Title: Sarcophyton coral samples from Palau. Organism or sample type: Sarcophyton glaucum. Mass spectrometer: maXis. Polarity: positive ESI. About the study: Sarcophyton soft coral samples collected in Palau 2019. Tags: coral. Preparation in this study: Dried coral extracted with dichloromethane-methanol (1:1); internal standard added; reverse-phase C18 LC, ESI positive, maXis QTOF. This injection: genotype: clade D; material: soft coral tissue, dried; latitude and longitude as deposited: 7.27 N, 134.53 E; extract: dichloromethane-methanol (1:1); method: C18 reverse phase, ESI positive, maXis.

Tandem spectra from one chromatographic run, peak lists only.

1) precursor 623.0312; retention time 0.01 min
        m/z  Intensität
    269.924          40
    289.932          69
    290.913          50
    329.950          39
    331.944          96
    333.939          36
    351.950          74
    353.946          38
    373.957          45
    393.963         211
    413.970         135
    415.968         118
    455.983         189
    457.979          64
    475.991         209
    477.985         338
    540.003         879
    541.006          86
    558.014         303
    623.032        1000

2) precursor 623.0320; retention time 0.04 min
        m/z  Intensität
    269.922          40
    287.936          36
    289.932          59
    291.927          39
    331.945          79
    351.951          62
    393.963         166
    395.959          37
    413.971         121
    415.965         107
    455.983         169
    457.978          48
    475.989         209
    477.985         291
    540.004         833
    541.008          84
    558.014         272
    623.032        1000

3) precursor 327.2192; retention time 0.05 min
        m/z  Intensität
     84.924          51
    119.056         149
    121.073          64
    132.064          46
    133.073          50
    143.061         115
    147.089          55
    155.061          60
    173.108          46
    183.097          57
    185.113          58
    195.094          64
    199.130          60
    211.087          46
    226.882          77
    244.905          44
    247.148          45
    257.881          50
    309.204          51
    325.203         173
    327.217        1000

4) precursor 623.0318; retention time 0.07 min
        m/z  Intensität
    269.924          52
    289.931          53
    290.914          44
    311.936          39
    329.949          41
    331.944         114
    333.939          40
    351.951          82
    353.946          47
    373.959          41
    393.964         211
    395.960          50
    413.971         149
    415.968         111
    455.983         182
    457.980          60
    475.990         206
    477.985         353
    478.984          45
    540.004         952
    541.007          95
    558.015         326
    623.032        1000

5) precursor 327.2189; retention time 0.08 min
        m/z  Intensität
     84.925          69
     95.053          68
    104.029          56
    105.041          63
    121.078          54
    131.063         125
    133.073         136
    143.062          67
    147.090         144
    157.074          96
    173.110          80
    186.084          52
    197.113         122
    258.907          55
    268.088          59
    325.202         210
    327.219        1000

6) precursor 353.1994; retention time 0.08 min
        m/z  Intensität
     84.923          67
    156.866          70
    163.090          51
    174.876          82
    176.881          48
    192.891         127
    200.088          52
    210.904          60
    220.886          52
    229.911          64
    230.878          59
    232.932          50
    248.884          64
    353.201        1000

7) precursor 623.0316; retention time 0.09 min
        m/z  Intensität
    289.931          70
    331.944          83
    351.952          65
    393.965         170
    413.972         110
    415.966         108
    455.982         176
    457.978          48
    475.990         158
    477.985         317
    540.004         826
    541.006          97
    558.015         239
    623.032        1000

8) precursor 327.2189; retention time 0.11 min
        m/z  Intensität
     93.039         118
     98.945          57
    107.030          57
    107.057          65
    119.059          69
    143.062          91
    145.077          59
    157.040          69
    157.077         100
    159.089          67
    161.108         138
    169.079         141
    173.110          66
    189.018          54
    201.105          59
    205.102          56
    215.164          63
    234.166          56
    262.913          65
    309.200          70
    325.203         172
    327.219        1000

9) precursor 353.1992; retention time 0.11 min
        m/z  Intensität
    121.073          55
    123.053          53
    159.967          41
    163.051          63
    220.893          75
    247.917          75
    266.899          67
    271.914          43
    353.201        1000

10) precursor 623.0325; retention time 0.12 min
        m/z  Intensität
    287.936          40
    289.931          56
    331.943          99
    333.938          37
    351.951          68
    353.947          46
    373.959          38
    393.964         177
    395.957          37
    413.969         100
    415.967         130
    455.984         179
    457.978          46
    475.989         190
    477.986         319
    478.978          48
    540.004         853
    541.006          97
    558.014         286
    623.031        1000

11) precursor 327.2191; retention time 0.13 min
        m/z  Intensität
     84.923          56
     91.024          66
     95.054          65
    121.073          57
    122.081          53
    133.078          81
    142.056          52
    143.062          78
    145.076         140
    147.054          53
    156.069          64
    157.078          64
    159.055          60
    159.095          56
    171.091          59
    201.109          87
    204.870          66
    213.146          85
    239.161          51
    285.164          63
    309.210         100
    325.207         199
    327.219        1000

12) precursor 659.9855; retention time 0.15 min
        m/z  Intensität
    324.887          51
    325.206          95
    326.214          46
    327.221         341
    328.224          74
    329.201          43
    339.182         202
    340.188         195
    341.201        1000
    342.195         123
    343.215         270
    344.223          54
    345.225          51
    353.197         740
    354.203          78
    355.174         221
    355.212         212
    356.179          79
    356.220         120
    357.149          60
    357.197         227
    358.198         105
    359.242          60

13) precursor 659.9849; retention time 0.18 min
        m/z  Intensität
     90.942          60
    315.141          48
    318.862          52
    323.194          65
    325.199         162
    327.218         417
    328.224          83
    339.181         361
    340.190          86
    341.199         901
    342.199         260
    343.212         276
    344.206          56
    345.227         169
    346.230          70
    353.199        1000
    354.204         357
    355.180         261
    355.210         143
    356.184          88
    356.221          60
    357.192         324
    358.209          71
    424.866          47
    512.795          48

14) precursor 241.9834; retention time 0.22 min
        m/z  Intensität
    100.081          91
    118.094         121
    126.946         134
    137.045         337
    138.946          94
    144.956         116
    150.054         205
    151.062          99
    154.944          87
    155.057          94
    162.970         295
    163.972          88
    164.968          81
    168.066          91
    172.958          95
    182.941         121
    183.056          82
    184.063         224
    186.079        1000
    190.968         212
    192.967          81
    198.060         256
    198.906         108
    200.953         132
    209.072          99
    216.919          72
    218.965         266
    230.073         258

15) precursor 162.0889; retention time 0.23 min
        m/z  Intensität
     58.028          16
     84.994          14
     86.026           9
    102.060         205
    103.008          29
    115.034           9
    116.079          28
    130.059          16
    160.074          19
    162.089        1000

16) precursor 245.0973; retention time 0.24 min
        m/z  Intensität
    100.081          73
    118.094         139
    127.992          46
    137.044         283
    138.029          62
    138.051          64
    150.054         217
    151.062          99
    153.042          42
    155.057          71
    163.064          73
    166.051          43
    168.066          62
    169.051          48
    183.056          45
    184.063         246
    185.070          50
    186.079        1000
    187.082          73
    198.060         163
    198.908          47
    199.054          55
    199.089          67
    209.074          97
    230.073         293
    245.097         481

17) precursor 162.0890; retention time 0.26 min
        m/z  Intensität
     58.028           9
     60.043           9
     60.990          13
     70.976           7
     75.009          12
     84.995          22
    101.028          11
    102.060         159
    103.008          26
    103.063          22
    115.034           7
    116.078          45
    130.059          20
    160.074          24
    162.089        1000

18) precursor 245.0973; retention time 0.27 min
        m/z  Intensität
    118.094          79
    136.037          51
    137.045         325
    138.029          46
    138.051          60
    149.045          41
    150.054         196
    151.061          88
    153.042          46
    155.057          77
    163.065          55
    168.066          60
    183.055          63
    184.063         268
    185.070          66
    186.079        1000
    187.082          94
    197.073          44
    198.059          62
    199.053          49
    199.088          70
    209.073          94
    230.073         258
    245.097         506

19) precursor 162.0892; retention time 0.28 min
        m/z  Intensität
     58.028          18
     60.042           9
     60.993          15
     68.996           7
     70.975          10
     81.978          10
     84.996          16
     86.026          20
     86.062           8
     88.041          20
     91.021           8
     93.025           9
    100.978          10
    101.029          34
    102.030           7
    102.060         161
    103.009          30
    103.064          11
    114.999           9
    115.032           8
    116.079          64
    118.011          10
    118.034           7
    121.060           9
    130.058          16
    131.061           8
    160.075          16
    162.089        1000

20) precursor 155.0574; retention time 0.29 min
        m/z  Intensität
     95.028         196
    109.046        1000
    110.054         634
    111.059          87
    137.045          96
    155.057         471

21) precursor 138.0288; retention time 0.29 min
        m/z  Intensität
     65.001          39
     66.005          22
     77.998         114
     79.007          73
     92.017         414
     93.024         185
     94.032         520
     95.036          43
     96.012          95
    110.005          22
    110.030         151
    119.007          33
    120.015          22
    125.019          45
    136.013          41
    138.029        1000

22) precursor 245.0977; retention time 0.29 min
        m/z  Intensität
    118.095          63
    136.035          46
    137.045         347
    138.051          82
    144.055          57
    150.054         192
    151.061          96
    155.057          71
    163.064          61
    166.052          58
    168.044          59
    168.066          82
    183.054          78
    184.063         253
    185.070          70
    186.079        1000
    187.083          63
    198.060          70
    199.051          62
    199.088          63
    209.073         104
    230.073         243
    245.097         468

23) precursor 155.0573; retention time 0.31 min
        m/z  Intensität
     95.029         239
    109.046        1000
    110.054         658
    111.059          77
    137.045         111
    155.057         380

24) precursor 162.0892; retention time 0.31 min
        m/z  Intensität
     67.016          28
     72.010          20
     91.020          46
    101.029          46
    102.060         138
    103.008          49
    104.017          22
    114.061          29
    115.026          74
    116.028          27
    116.079          83
    117.041         144
    118.038          42
    127.027          38
    128.028          27
    129.028          42
    142.041          26
    143.047         269
    144.055         440
    145.041          39
    145.056          70
    146.040          32
    155.037          74
    160.071          26
    162.089        1000

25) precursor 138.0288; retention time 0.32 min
        m/z  Intensität
     65.002          30
     77.999          77
     79.006         114
     92.016         497
     93.023         193
     94.032         588
     95.036          29
     96.012          99
    110.029         145
    125.017          32
    138.029        1000

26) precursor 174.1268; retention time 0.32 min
        m/z  Intensität
     90.871          49
    115.025          56
    127.026          42
    128.032          65
    128.080          79
    130.038         133
    131.047          91
    131.977          52
    143.049         177
    144.055        1000
    145.059         127
    157.052          59
    158.060         108

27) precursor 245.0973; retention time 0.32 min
        m/z  Intensität
     84.995         224
    136.040          41
    137.045         334
    138.030          46
    141.034          42
    144.054          67
    149.044          47
    150.053         215
    151.060          80
    153.041          70
    155.059          99
    156.059          45
    163.064          58
    167.059          49
    168.067          69
    169.050          45
    183.055          52
    184.062         277
    186.079        1000
    187.081         106
    199.086          82
    209.076          87
    212.146          72
    214.159          53
    227.088          45
    230.073         346
    231.077          50
    245.097         505

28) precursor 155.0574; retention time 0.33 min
        m/z  Intensität
     95.028         179
    109.046        1000
    110.053         557
    111.059          93
    137.044         100
    155.057         341

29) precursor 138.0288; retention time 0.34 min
        m/z  Intensität
     65.001          61
     77.004          21
     77.998         109
     79.005          55
     92.016         288
     93.025         144
     94.032         496
     95.036          38
     96.011          67
    110.032         127
    136.014          34
    138.029        1000

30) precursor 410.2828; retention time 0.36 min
        m/z  Intensität
     93.037         116
     95.054         101
     97.032         113
    105.039         162
    107.055         177
    109.036         177
    119.057         131
    121.037         107
    123.051         120
    131.059         142
    133.039          90
    133.074         203
    135.055         193
    143.060         182
    145.075         209
    147.056         131
    149.037         107
    149.071         122
    151.051         139
    159.093         111
    161.073         123
    171.096          98
    173.111         141
    336.244        1000
    337.249         196
    408.230         145
    408.267         124
    410.282         302

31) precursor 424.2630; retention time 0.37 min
        m/z  Intensität
     93.038          73
     98.064          55
    105.039         102
    107.054          56
    109.034          70
    119.056          53
    121.035          58
    123.051          90
    125.033          55
    131.059          74
    133.075          84
    135.054          65
    139.048          69
    147.055          91
    149.071          74
    151.052          98
    153.068          65
    159.093          53
    161.073          98
    177.067          86
    193.100          93
    390.223          55
    391.203          54
    392.235          67
    405.180          57
    422.209          55
    422.250         240
    424.264        1000

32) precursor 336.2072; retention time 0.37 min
        m/z  Intensität
     91.022         123
     93.037         126
     95.017         154
     98.028        1000
    109.035         135
    111.051         236
    119.056         152
    123.052         161
    126.063         119
    131.058         235
    135.053         125
    139.049         166
    143.060         121
    145.075         183
    147.091         150
    154.099         175
    157.077         145
    159.094         185
    161.073         154
    163.088         178
    165.068         179
    182.096         123
    183.096         149
    187.090         135
    189.108         126
    205.103         171
    207.120         121
    336.206         204

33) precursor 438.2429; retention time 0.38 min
        m/z  Intensität
     98.064         251
    123.053         334
    125.032         292
    133.075         259
    135.053         414
    138.065         442
    149.071         361
    151.050         315
    153.064         228
    163.052         299
    173.075         230
    175.090         332
    191.084         274
    192.082         324
    232.117         254
    261.121        1000
    262.125         234
    344.180         385
    358.191         475
    373.218         533
    374.220         238
    390.218         461
    392.236         339
    406.252         992
    407.192         272
    407.253         360
    436.229         454
    436.263         495

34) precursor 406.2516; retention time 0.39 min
        m/z  Intensität
     95.017         277
    105.039         346
    107.056         297
    109.034         260
    121.071         223
    123.053         301
    131.058         269
    133.074         383
    135.054         312
    145.076         275
    147.055         229
    149.069         215
    151.049         291
    157.076         322
    159.057         298
    161.073         415
    163.052         417
    163.089         207
    165.068         431
    185.075         225
    191.050         212
    191.083         238
    360.203         266
    388.240         209
    390.257         240
    404.200         255
    404.237         562
    406.250        1000

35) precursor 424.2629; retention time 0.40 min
        m/z  Intensität
     93.037         150
     95.017         161
     98.065         153
    105.038         189
    107.055         194
    109.034         181
    119.056         197
    123.053         155
    133.072         161
    135.054         305
    137.033         159
    145.039         163
    147.055         177
    149.072         215
    157.075         174
    159.093         151
    161.072         397
    165.068         264
    173.075         144
    175.054         141
    175.089         135
    177.070         151
    187.091         138
    376.241         171
    391.162         168
    392.238         167
    422.248         533
    424.263        1000

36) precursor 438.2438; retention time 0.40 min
        m/z  Intensität
    107.055         356
    119.057         533
    121.036         425
    123.051         382
    147.057         345
    149.071         410
    151.050         371
    153.067         370
    157.081         362
    161.073         553
    165.066         544
    173.073         355
    177.067         405
    189.072         321
    192.083         359
    261.122         579
    345.184         378
    346.187         461
    348.205         325
    390.220         880
    392.234         974
    394.250         395
    404.234         490
    405.181         763
    406.252         960
    407.255         328
    436.222         489
    436.264        1000

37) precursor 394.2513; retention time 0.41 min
        m/z  Intensität
     91.022         433
     93.037         476
     95.018         606
     95.053         447
    107.054         526
    109.036         495
    111.049         444
    119.057         630
    123.052         892
    124.084         441
    133.074         799
    135.054        1000
    137.034         469
    139.049         552
    145.076         641
    147.057         511
    149.071         684
    157.077         804
    161.072         816
    163.052         509
    163.091         445
    165.067         600
    173.075         460
    185.077         430
    346.195         469
    358.228         443
    392.235         490
    394.253         734

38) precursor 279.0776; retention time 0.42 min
        m/z  Intensität
     92.017         290
    108.014         564
    109.017          49
    122.043         109
    124.059        1000
    125.062          49
    155.987         431
    186.012         356
    204.024         522
    213.095         180
    279.078         119

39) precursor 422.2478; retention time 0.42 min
        m/z  Intensität
     95.017         315
    105.040         224
    107.054         288
    109.034         377
    121.037         348
    133.074         362
    145.076         339
    147.055         294
    149.033         226
    149.071         462
    151.050         275
    157.077         229
    159.093         264
    161.072         564
    163.051         488
    163.086         249
    175.054         277
    177.069         257
    191.088         264
    205.066         246
    376.203         305
    376.239         583
    390.220         284
    391.165         240
    403.168         332
    420.231         606
    420.271         279
    422.247        1000

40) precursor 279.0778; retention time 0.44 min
        m/z  Intensität
     92.017         340
     95.028          53
    108.014         650
    109.017          51
    122.043         112
    124.059        1000
    125.061          50
    155.987         465
    186.012         294
    204.025         502
    213.095         194
    279.077          84

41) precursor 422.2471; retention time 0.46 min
        m/z  Intensität
    107.056         279
    109.035         271
    123.051         271
    131.058         336
    133.074         439
    135.055         555
    145.077         424
    149.070         236
    151.051         239
    159.056         360
    161.072         608
    163.053         314
    165.068         235
    175.053         417
    175.091         244
    177.069         298
    185.074         245
    207.103         261
    374.222         298
    376.239         335
    389.148         264
    389.185         326
    390.217         299
    391.165         316
    403.167         308
    405.183         245
    420.235         817
    422.250        1000

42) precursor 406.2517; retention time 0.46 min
        m/z  Intensität
    105.039         245
    109.036         361
    131.058         346
    133.074         536
    135.054         386
    137.072         333
    143.060         242
    145.076         507
    147.056         269
    149.035         284
    149.072         257
    151.049         302
    157.075         293
    161.073         441
    165.068         256
    183.096         224
    187.091         363
    205.098         210
    327.182         475
    360.212         262
    362.189         218
    372.247         372
    373.160         263
    374.223         341
    389.185         310
    404.236         400
    404.274         223
    406.252        1000

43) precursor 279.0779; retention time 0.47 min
        m/z  Intensität
     92.017         279
     95.027          53
    105.040          59
    107.056          43
    108.014         502
    119.057          42
    122.043          72
    124.059        1000
    125.061          63
    133.074          48
    155.061          47
    155.987         302
    186.012         205
    204.025         419
    213.096         206
    279.079         102

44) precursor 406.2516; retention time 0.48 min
        m/z  Intensität
     95.017         251
    105.039         308
    107.056         286
    119.059         390
    131.059         264
    133.040         384
    133.074         319
    135.053         493
    145.077         391
    147.056         354
    149.070         332
    151.051         284
    157.076         437
    159.054         345
    161.073         448
    163.050         309
    165.069         418
    175.052         343
    177.070         283
    199.092         302
    211.094         253
    327.184         530
    343.180         264
    360.208         269
    374.224         407
    389.184         345
    404.237         660
    406.251        1000

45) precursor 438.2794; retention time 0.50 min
        m/z  Intensität
    107.055         236
    109.034         263
    119.057         334
    121.075         233
    131.060         291
    143.061         210
    147.055         386
    151.053         300
    161.071         276
    165.067         392
    189.069         281
    213.108         205
    287.116         207
    333.159         217
    374.225         241
    377.148         221
    379.173         215
    390.218         758
    391.224         225
    405.181         773
    406.256         300
    407.197         355
    435.198         316
    436.201         302
    436.223         299
    436.264        1000
    436.299         351
    438.278         760

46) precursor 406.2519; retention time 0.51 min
        m/z  Intensität
    105.039         260
    107.055         217
    109.035         344
    121.035         204
    133.075         216
    135.053         378
    147.057         308
    149.036         186
    149.072         307
    153.067         237
    157.079         227
    159.058         219
    161.074         244
    177.068         310
    183.097         198
    187.090         223
    189.070         332
    227.126         185
    277.127         239
    327.188         221
    331.145         168
    359.136         211
    387.174         175
    389.184         204
    390.260         199
    404.176         198
    404.235         588
    406.253        1000

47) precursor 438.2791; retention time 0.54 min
        m/z  Intensität
     93.038         283
    105.041         216
    109.035         266
    123.052         201
    133.075         254
    135.057         215
    149.035         252
    149.072         239
    151.052         290
    157.077         336
    159.092         197
    161.073         416
    163.051         299
    163.088         189
    175.094         188
    347.137         202
    348.207         225
    363.172         197
    377.188         205
    390.222         381
    392.239         197
    404.240         267
    405.181        1000
    406.251         372
    407.194         287
    436.202         341
    436.262         502
    438.279         344

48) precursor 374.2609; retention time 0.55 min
        m/z  Intensität
     81.035          61
     93.037          77
     95.017          58
    105.039         110
    107.056          76
    119.057          77
    131.058          66
    133.074          60
    135.053          79
    145.076         107
    147.055          68
    149.070          65
    157.077          67
    161.073         121
    171.094          90
    173.075          89
    175.055         110
    175.088          63
    177.070          60
    183.096          58
    185.075          83
    187.091          68
    189.070         103
    213.108          70
    311.187          81
    356.248          80
    359.178         147
    374.260        1000

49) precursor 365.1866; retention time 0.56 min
        m/z  Intensität
     91.021         482
    105.039         565
    107.055         640
    109.034         577
    119.057         661
    121.036         436
    123.052         829
    131.059         688
    133.075         565
    135.055        1000
    137.034         394
    143.061         399
    145.077         799
    147.054         659
    149.071         799
    157.077         611
    159.056         503
    159.093         398
    161.072         784
    163.052         519
    163.087         465
    169.077         493
    171.093         420
    173.075         436
    175.090         463
    177.070         574
    189.071         465
    365.187         399

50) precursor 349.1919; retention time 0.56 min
        m/z  Intensität
     93.037         670
     95.016         509
     95.053         488
    105.039         838
    107.055         615
    109.035         593
    119.057         765
    121.037         433
    121.073         388
    123.053         505
    131.059         597
    133.075         744
    135.054         780
    143.060         469
    145.076         776
    147.055         689
    147.091         392
    149.072         685
    157.078         737
    159.056         604
    159.095         727
    161.073        1000
    165.069         797
    169.077         613
    171.094         568
    177.069         592
    187.092         431
    201.108         515

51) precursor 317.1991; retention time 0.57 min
        m/z  Intensität
     91.021         325
     93.037         332
     95.052         246
    105.039         423
    107.055         560
    109.036         216
    119.057        1000
    121.073         374
    123.052         467
    133.073         521
    143.060         447
    145.075         660
    147.092         344
    149.071         294
    157.077         769
    159.093         697
    161.072         359
    169.079         307
    171.094         458
    173.110         321
    175.090         364
    177.131         256
    183.096         278
    185.112         296
    197.114         452
    199.128         253
    201.107         316
    213.145         219
